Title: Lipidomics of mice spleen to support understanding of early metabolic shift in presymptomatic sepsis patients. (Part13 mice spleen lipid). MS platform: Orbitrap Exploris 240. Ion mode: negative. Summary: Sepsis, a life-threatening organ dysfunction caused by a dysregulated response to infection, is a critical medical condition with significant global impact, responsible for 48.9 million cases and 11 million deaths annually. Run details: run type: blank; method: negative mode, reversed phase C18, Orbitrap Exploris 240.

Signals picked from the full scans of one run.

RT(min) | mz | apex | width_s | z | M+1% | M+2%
21.57 | 247.840 | 2.3e4 | 4 | - | - | -
21.58 | 503.863 | 4.1e4 | 25 | - | - | -
21.58 | 780.704 | 3.2e4 | 21 | - | - | -
21.58 | 254.924 | 2.9e4 | 8 | - | - | -
21.58 | 210.884 | 2.8e4 | 32 | - | - | -
21.58 | 650.789 | 2.5e4 | 11 | - | - | -
21.58 | 752.751 | 2.5e4 | 18 | - | - | -
21.60 | 252.916 | 5.5e4 | 4 | - | - | -
21.60 | 478.817 | 4.8e4 | 5 | - | - | -
21.60 | 262.858 | 4.6e4 | 4 | - | - | -
21.60 | 293.884 | 4.6e4 | 7 | - | - | -
21.60 | 227.796 | 4.5e4 | 5 | - | - | -
21.60 | 342.824 | 4.0e4 | 5 | - | - | -
21.60 | 612.768 | 2.9e4 | 21 | - | - | -
21.60 | 400.784 | 2.5e4 | 5 | - | - | -
21.60 | 256.941 | 2.3e4 | 5 | - | - | -
21.61 | 273.918 | 3.1e4 | 22 | - | - | -
21.62 | 830.701 | 2.6e4 | 5 | - | - | -
21.62 | 342.887 | 2.5e4 | 7 | - | - | -
21.63 | 898.748 | 3.3e4 | 13 | - | - | -
21.63 | 628.748 | 2.4e4 | 5 | - | - | -
21.64 | 817.731 | 3.5e4 | 10 | - | - | -
21.64 | 429.047 | 2.5e4 | 7 | - | - | -
21.65 | 522.846 | 4.2e4 | 19 | - | - | -
21.65 | 452.802 | 2.5e4 | 11 | - | - | -
21.66 | 506.852 | 2.8e4 | 16 | - | - | -
21.67 | 625.803 | 2.8e4 | 17 | - | - | -
21.67 | 960.719 | 2.5e4 | 3 | - | - | -
21.67 | 634.818 | 2.4e4 | 12 | - | - | -
21.67 | 344.885 | 2.3e4 | 10 | - | - | -
21.67 | 275.824 | 2.3e4 | 12 | - | - | -
21.69 | 803.197 | 2.8e4 | 7 | - | - | -
21.71 | 453.858 | 2.5e4 | 9 | - | - | -
21.71 | 227.796 | 2.4e4 | 7 | - | - | -
21.74 | 644.730 | 2.7e4 | 6 | - | - | -
21.75 | 316.827 | 2.5e4 | 7 | - | - | -
21.75 | 446.785 | 2.4e4 | 9 | - | - | -
21.79 | 696.734 | 3.4e4 | 30 | - | - | -
21.79 | 524.789 | 3.0e4 | 9 | - | - | -
21.79 | 256.946 | 2.5e4 | 8 | - | - | -
21.79 | 573.791 | 2.4e4 | 9 | - | - | -
21.79 | 744.139 | 2.4e4 | 9 | - | - | -
21.81 | 1034.662 | 2.3e4 | 5 | - | - | -
21.82 | 535.822 | 2.5e4 | 18 | - | - | -
21.82 | 227.931 | 2.4e4 | 5 | - | - | -
21.83 | 240.059 | 2.4e4 | 13 | - | - | -
21.83 | 359.871 | 2.3e4 | 30 | - | - | -
21.84 | 254.856 | 2.3e4 | 17 | - | - | -
21.86 | 452.844 | 3.2e4 | 32 | - | - | -
21.86 | 280.825 | 2.3e4 | 5 | - | - | -
21.90 | 712.717 | 2.5e4 | 8 | - | - | -
21.90 | 281.854 | 2.4e4 | 11 | - | - | -
21.91 | 521.990 | 2.4e4 | 15 | - | - | -
21.93 | 634.762 | 2.9e4 | 20 | - | - | -
